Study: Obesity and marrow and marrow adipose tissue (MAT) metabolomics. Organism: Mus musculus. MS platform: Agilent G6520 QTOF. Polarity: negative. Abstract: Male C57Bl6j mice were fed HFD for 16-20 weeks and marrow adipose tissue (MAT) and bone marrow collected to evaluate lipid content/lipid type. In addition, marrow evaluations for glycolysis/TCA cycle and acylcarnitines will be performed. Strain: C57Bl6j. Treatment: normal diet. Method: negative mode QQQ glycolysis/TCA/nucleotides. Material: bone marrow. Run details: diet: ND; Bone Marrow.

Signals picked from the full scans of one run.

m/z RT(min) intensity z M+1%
992.608 8.97 1.2e3 - -
578.730 8.99 1.4e3 - -
1125.565 8.99 1.2e3 - -
865.650 8.99 1.2e3 - -
264.929 9.01 1.9e3 - -
789.664 9.01 1.3e3 - -
752.745 9.02 1.6e3 - -
1010.578 9.02 1.6e3 - -
946.635 9.02 1.4e3 - -
514.798 9.02 1.4e3 - -
1005.588 9.02 1.4e3 - -
916.651 9.02 1.2e3 - -
732.703 9.02 1.2e3 - -
802.703 9.02 1.1e3 - -
263.015 9.04 4.4e3 - -
624.756 9.04 2.4e3 - -
758.736 9.04 2.0e3 - -
1028.624 9.04 1.9e3 - -
838.659 9.04 1.7e3 - -
899.622 9.04 1.4e3 1 89
1110.564 9.04 1.3e3 - -
868.664 9.04 1.2e3 - -
468.862 9.06 2.5e3 - -
460.821 9.06 1.9e3 - -
1040.580 9.06 1.3e3 - -
1088.580 9.06 1.3e3 - -
885.666 9.06 1.1e3 - -
674.708 9.07 1.5e3 - -
404.888 9.07 1.5e3 - -
470.941 9.07 1.4e3 - -
590.943 9.07 1.1e3 - -
386.862 9.09 2.5e3 - -
508.778 9.09 2.2e3 - -
614.747 9.09 2.0e3 - -
770.707 9.09 2.0e3 - -
198.972 9.09 1.7e3 - -
790.672 9.09 1.6e3 - -
1056.592 9.09 1.3e3 - -
798.631 9.09 1.2e3 - -
143.021 9.09 1.2e3 - -
